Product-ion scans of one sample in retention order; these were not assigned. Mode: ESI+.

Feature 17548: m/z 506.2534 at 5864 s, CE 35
165.211:5 224.828:4 240.196:2 295.270:6 299.239:4 313.101:9 327.371:3 346.924:3 358.404:3 367.231:3 369.182:4 377.417:2 403.350:4 416.508:3 419.181:6 435.407:5 447.431:5 471.420:3 488.438:4 489.595:47 490.352:100 492.030:3 498.785:4

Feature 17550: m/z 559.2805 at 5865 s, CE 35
279.201:3 293.315:4 369.079:5 382.959:4 427.456:3 489.202:100 495.536:2 509.324:6 513.121:4 523.395:2 540.634:5 541.470:10

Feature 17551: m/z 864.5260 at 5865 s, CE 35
329.248:5 353.438:3 357.168:7 477.367:9 551.363:3 639.569:5 655.379:3 695.755:2 697.493:5 699.472:4 743.334:41 759.434:4 814.519:2 832.381:2 847.398:100

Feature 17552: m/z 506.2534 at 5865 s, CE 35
167.080:3 188.966:3 218.857:3 268.236:4 384.303:2 401.064:2 415.851:2 419.025:3 437.087:3 449.047:2 461.497:3 471.770:2 488.814:10 489.461:17 490.093:100

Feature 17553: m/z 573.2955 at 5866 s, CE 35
165.035:3 290.138:5 369.361:9 370.139:13 371.421:3 384.260:4 389.416:3 423.221:3 446.092:4 489.051:44 490.224:100 506.189:2 506.991:3 510.409:5 538.989:4 545.395:2 555.530:9 556.522:9

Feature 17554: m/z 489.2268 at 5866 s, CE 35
159.051:12 185.013:18 208.232:13 229.218:44 230.204:18 233.148:10 247.037:16 264.997:12 266.115:23 293.079:47 294.067:38 368.978:59 370.126:38 383.229:71 384.165:100 440.907:12 444.071:18 445.895:14 448.923:19 453.504:13 454.502:11 455.289:11 459.486:16 466.402:14 471.555:37 472.299:43 472.991:20 473.692:11

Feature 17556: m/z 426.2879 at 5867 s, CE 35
157.111:3 170.907:5 176.105:3 179.175:6 242.020:2 251.230:3 281.184:14 284.250:8 298.353:3 300.856:2 328.125:3 334.140:6 339.344:4 340.405:4 376.861:5 380.203:11 384.979:7 390.138:4 391.368:7 408.298:100 417.964:4

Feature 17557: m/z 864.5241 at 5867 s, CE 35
329.176:11 341.290:2 397.200:3 441.223:2 477.333:4 523.245:2 565.112:2 567.069:3 594.881:2 611.627:2 639.377:4 743.247:50 810.950:2 847.252:100

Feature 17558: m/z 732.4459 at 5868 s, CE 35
235.282:2 295.007:5 301.269:4 308.992:4 467.219:2 477.242:6 507.336:9 520.938:4 523.031:4 567.337:3 583.349:4 609.304:3 611.320:92 697.315:4 715.325:100

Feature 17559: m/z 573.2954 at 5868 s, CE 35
235.874:4 293.915:14 370.276:12 384.133:18 478.894:6 489.263:64 490.257:100 506.984:21 508.919:3 509.962:8 511.423:13 524.352:4 525.210:13 527.889:5 538.118:6 540.608:22 542.599:17 550.784:29 555.291:28 556.537:29

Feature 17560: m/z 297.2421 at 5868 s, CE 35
138.969:10 197.046:17 203.156:5 221.167:4 237.172:3 239.171:21 243.014:4 253.007:3 255.209:2 261.036:6 279.248:100

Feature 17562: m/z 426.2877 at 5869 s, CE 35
143.058:7 171.010:10 172.144:9 181.095:4 182.802:5 194.769:9 202.821:11 212.041:4 244.834:4 269.272:25 271.227:9 280.061:4 304.071:10 325.252:2 328.270:5 330.153:10 340.189:3 366.217:14 373.075:4 377.239:13 382.072:3 385.201:7 389.296:2 390.929:19 395.348:6 398.391:4 407.960:100

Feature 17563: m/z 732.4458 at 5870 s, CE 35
507.270:12 611.231:64 715.260:100

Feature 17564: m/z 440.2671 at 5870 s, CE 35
147.018:4 161.026:5 181.035:5 189.048:4 197.115:3 247.016:5 281.231:11 283.225:5 289.806:3 295.144:4 298.764:4 302.763:8 333.302:9 345.388:7 346.189:9 348.791:9 353.177:6 357.095:4 378.015:5 381.387:3 386.796:11 391.225:3 393.680:5 395.404:4 399.373:4 405.453:11 421.972:100 422.884:9

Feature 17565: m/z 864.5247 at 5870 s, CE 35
254.052:4 309.263:2 325.303:6 329.298:8 353.215:4 354.433:2 355.300:3 402.071:7 441.050:3 480.226:3 505.247:5 508.472:4 520.903:9 523.224:9 529.750:5 551.084:3 567.470:4 611.356:3 637.420:6 639.386:10 640.172:3 682.249:2 699.167:3 741.374:13 743.229:24 744.321:29 847.298:100 848.268:61

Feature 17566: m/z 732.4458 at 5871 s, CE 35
329.215:3 478.365:2 507.466:7 508.365:2 611.223:55 612.283:38 690.315:2 715.269:100 716.191:63

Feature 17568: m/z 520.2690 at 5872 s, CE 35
209.136:3 293.024:2 369.120:12 383.140:5 489.142:100

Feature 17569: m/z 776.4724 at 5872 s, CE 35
329.239:4 477.256:6 520.917:3 551.214:9 567.373:3 655.241:89 715.190:2 759.273:100

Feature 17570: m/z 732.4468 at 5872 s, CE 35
329.204:4 507.347:5 611.216:62 696.919:3 715.265:100

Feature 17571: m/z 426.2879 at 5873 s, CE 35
125.063:16 148.942:11 171.062:10 177.115:16 201.235:26 211.189:7 256.234:17 265.310:8 267.130:12 284.078:15 332.293:12 339.289:24 352.127:12 357.188:10 364.362:12 367.303:9 376.993:12 377.650:12 380.069:16 383.307:19 385.268:26 390.297:23 391.275:17 395.466:10 406.234:7 407.674:60 408.359:100 409.322:11

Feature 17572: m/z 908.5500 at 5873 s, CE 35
262.921:4 311.302:7 325.205:5 327.265:7 329.391:8 350.804:3 352.702:6 355.050:5 356.423:6 416.921:4 418.962:4 463.445:4 477.380:20 479.153:4 485.367:3 494.933:3 518.918:3 653.489:3 683.198:4 695.008:3 697.013:5 699.584:3 743.641:6 787.370:43 847.488:4 873.288:6 890.607:24 891.466:100

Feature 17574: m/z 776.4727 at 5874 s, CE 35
329.274:3 477.248:3 521.073:2 551.183:12 567.200:3 611.441:3 655.323:83 715.240:2 759.304:100

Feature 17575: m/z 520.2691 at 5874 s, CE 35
293.005:5 369.094:13 383.150:2 489.245:100 501.714:3

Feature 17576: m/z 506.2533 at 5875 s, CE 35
231.030:3 309.153:2 341.355:3 378.267:3 438.910:2 447.698:4 458.493:3 459.782:2 475.286:3 487.431:7 489.055:100

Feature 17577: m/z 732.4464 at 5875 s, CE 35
312.686:2 507.279:5 508.277:4 611.185:57 612.257:25 715.256:100 716.381:40

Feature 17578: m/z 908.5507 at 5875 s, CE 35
308.759:4 313.385:2 329.171:5 373.188:5 419.322:3 477.386:11 520.841:3 551.479:5 613.419:2 626.607:3 683.285:8 699.229:4 715.102:3 743.497:2 787.276:52 799.761:3 809.810:2 847.585:2 860.906:6 873.358:6 891.288:100

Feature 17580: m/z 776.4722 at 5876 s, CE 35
329.243:6 477.187:3 520.986:2 523.235:2 551.365:6 567.241:2 637.251:2 655.303:75 759.236:100

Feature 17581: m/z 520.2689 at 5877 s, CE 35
293.021:2 369.206:10 383.224:9 489.180:100

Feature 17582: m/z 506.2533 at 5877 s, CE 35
211.256:4 259.221:4 293.257:4 337.159:2 345.248:5 376.364:3 415.285:2 423.485:2 429.040:4 457.440:10 460.538:5 470.405:6 471.452:3 488.572:31 489.291:100

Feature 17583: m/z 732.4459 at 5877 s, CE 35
329.355:2 507.282:6 508.117:4 567.252:2 611.243:56 612.317:33 715.251:100 716.345:60

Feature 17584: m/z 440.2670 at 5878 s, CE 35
159.156:9 185.030:26 195.017:18 198.965:33 207.841:11 243.156:8 267.253:9 277.181:47 295.333:6 310.346:43 337.116:28 350.846:6 353.167:38 358.246:15 366.866:28 371.295:23 385.189:17 387.140:6 391.104:8 394.310:31 395.162:17 399.327:40 403.701:30 405.221:35 421.920:100 422.886:73 425.326:24

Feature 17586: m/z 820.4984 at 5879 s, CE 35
309.100:3 328.997:5 333.415:4 357.303:2 419.182:4 463.011:2 477.258:10 479.190:2 505.154:4 520.788:3 551.180:2 592.780:2 595.155:5 653.320:3 699.311:77 759.280:6 803.331:100

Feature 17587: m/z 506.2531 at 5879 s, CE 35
212.984:6 220.752:4 240.995:2 260.909:3 293.028:9 329.387:6 383.040:4 414.372:6 417.269:2 421.299:4 428.268:3 439.495:5 449.376:4 454.897:3 457.053:10 462.340:6 465.176:22 470.731:7 474.332:21 488.398:32 489.204:100 497.504:7

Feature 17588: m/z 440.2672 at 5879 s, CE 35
144.999:10 147.101:6 159.018:9 174.986:6 183.023:5 201.044:9 217.768:14 219.124:15 267.118:6 277.107:20 281.088:15 282.922:13 317.106:9 327.099:7 336.131:8 351.334:6 353.370:12 357.074:6 359.443:25 379.274:6 386.913:41 393.317:13 402.789:9 404.993:81 408.480:6 409.430:10 422.457:100 423.179:15

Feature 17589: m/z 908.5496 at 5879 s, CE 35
311.239:6 313.347:5 329.225:13 357.399:6 397.086:2 417.221:4 430.984:5 460.380:3 463.363:2 477.315:4 485.359:3 521.200:3 646.702:4 655.050:5 676.377:3 696.390:2 715.256:3 741.537:3 743.499:7 758.404:2 774.468:3 787.365:21 883.873:3 890.601:14 891.373:100

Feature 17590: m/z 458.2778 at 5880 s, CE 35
153.063:10 169.109:10 175.105:9 186.999:4 203.253:6 205.233:15 208.133:4 210.268:8 223.148:5 225.149:5 227.238:5 281.203:5 310.790:5 356.292:7 371.324:3 375.026:8 393.055:5 399.975:3 409.326:13 413.488:3 422.361:4 426.223:3 427.131:37 439.331:24 440.194:100 441.216:72

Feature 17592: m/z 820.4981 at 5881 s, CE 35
329.350:6 403.054:2 415.178:4 477.379:4 521.243:5 595.299:4 655.034:4 680.770:2 697.341:2 699.281:67 715.293:4 759.020:3 802.853:18 803.465:100

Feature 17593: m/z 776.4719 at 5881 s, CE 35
353.405:2 478.498:4 507.303:3 521.017:8 521.872:2 524.015:2 551.257:3 552.261:10 568.210:4 612.290:8 637.814:4 655.261:30 656.277:70 707.388:2 741.885:4 759.604:51 760.266:100

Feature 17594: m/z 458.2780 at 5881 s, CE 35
180.956:7 205.069:12 225.279:38 265.216:18 283.852:19 303.894:16 305.219:16 369.187:19 412.225:14 422.220:11 423.223:39 426.967:6 439.849:100 441.309:93 442.511:90

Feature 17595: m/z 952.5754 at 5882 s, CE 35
270.791:15 289.113:4 297.142:9 353.271:4 396.265:9 397.312:8 409.384:5 429.424:10 431.089:4 477.433:23 538.462:5 567.243:12 614.701:7 637.808:5 680.937:10 692.405:13 701.818:11 711.484:15 725.466:4 727.567:8 731.636:8 743.407:6 785.123:15 831.299:44 846.890:5 917.527:8 935.382:100 936.090:73

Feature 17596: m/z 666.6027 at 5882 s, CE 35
251.160:48 327.249:17 384.849:12 397.744:25 400.330:30 460.977:28 475.552:29 494.036:19 497.281:26 504.419:29 518.682:29 529.908:61 531.476:12 550.412:80 561.699:18 563.711:20 581.674:15 596.054:13 602.509:25 608.323:13 617.278:99 619.921:34 621.245:17 630.575:100 631.207:29 648.557:83 649.515:92 650.508:23

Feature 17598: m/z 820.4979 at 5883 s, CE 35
253.157:2 329.285:7 352.939:2 397.151:2 477.557:3 594.996:6 637.140:3 655.299:2 699.238:70 759.377:4 803.291:100

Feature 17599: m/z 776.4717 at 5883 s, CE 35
357.171:4 477.218:2 478.310:4 550.771:3 551.427:7 552.174:3 612.234:4 655.213:36 656.217:48 716.197:2 741.487:2 759.299:44 760.371:100

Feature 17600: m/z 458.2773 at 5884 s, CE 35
161.070:6 163.133:9 205.159:6 207.145:13 213.044:4 225.084:24 231.282:7 236.221:5 257.101:5 269.295:10 279.282:6 296.255:10 311.131:7 331.333:4 335.979:4 348.995:12 370.291:6 404.896:16 405.721:11 408.792:19 409.408:14 416.734:5 422.289:43 423.394:4 427.250:13 439.360:77 440.309:100 441.200:64

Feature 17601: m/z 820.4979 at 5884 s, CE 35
294.908:7 309.003:2 315.066:5 329.306:13 371.313:5 373.386:4 401.040:4 416.490:7 418.273:3 444.236:2 445.328:3 464.376:4 477.229:32 479.069:2 568.187:7 595.256:15 614.652:2 631.205:6 655.258:5 656.636:3 689.597:10 699.268:62 700.392:58 785.133:8 803.150:100 804.243:91

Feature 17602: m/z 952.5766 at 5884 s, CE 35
313.186:8 329.156:24 371.890:5 417.258:3 432.696:4 461.791:5 503.652:3 520.828:4 563.504:3 611.286:3 627.165:5 641.724:3 671.431:6 697.587:8 715.490:11 727.445:9 741.510:6 760.605:7 786.975:4 829.543:6 831.394:34 877.529:10 885.065:6 891.406:22 933.451:4 935.306:100 936.035:3 937.087:6

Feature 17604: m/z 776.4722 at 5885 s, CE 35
344.348:2 462.072:3 550.069:2 551.768:5 552.394:5 566.009:3 568.352:3 654.179:3 655.274:60 656.235:64 715.276:2 741.477:4 759.255:66 760.327:100

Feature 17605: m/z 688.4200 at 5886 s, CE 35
463.258:8 477.320:2 567.208:79 669.656:3 670.607:6 671.348:100

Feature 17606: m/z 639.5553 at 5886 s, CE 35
219.045:12 255.106:7 280.202:7 332.098:11 359.323:10 369.290:10 385.454:6 387.372:16 388.421:10 389.368:66 391.279:6 405.050:6 406.978:40 409.388:8 428.483:15 439.388:19 459.057:10 465.348:6 484.056:8 493.774:6 499.477:8 537.267:14 538.471:8 539.748:6 571.429:7 575.365:16 611.449:48 621.579:100

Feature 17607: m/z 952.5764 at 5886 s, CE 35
269.185:3 313.194:6 329.332:9 346.105:8 353.273:13 355.078:6 415.267:15 416.938:13 423.684:4 441.351:10 477.262:14 507.036:7 567.295:8 583.096:8 665.479:3 670.897:12 732.991:5 741.170:15 742.960:3 769.003:4 831.460:56 847.278:9 891.194:9 916.954:4 933.716:20 935.164:100 935.976:13 936.834:3

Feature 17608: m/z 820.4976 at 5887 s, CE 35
253.228:4 269.178:3 309.220:2 311.220:5 313.113:2 329.327:4 417.661:7 431.377:2 455.691:5 521.277:12 532.133:4 565.406:2 566.628:4 567.333:5 595.324:3 610.992:3 656.519:5 681.429:4 699.345:71 700.357:44 716.227:6 759.256:6 773.504:4 783.947:5 789.490:3 791.566:2 803.396:100 804.444:70

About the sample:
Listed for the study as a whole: food metagenome, blank sample
Acquired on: LTQ-FT (Thermo Fisher Scientific)
Sample: organism: food metagenome; food: Lactic acid bacteria beverages
Data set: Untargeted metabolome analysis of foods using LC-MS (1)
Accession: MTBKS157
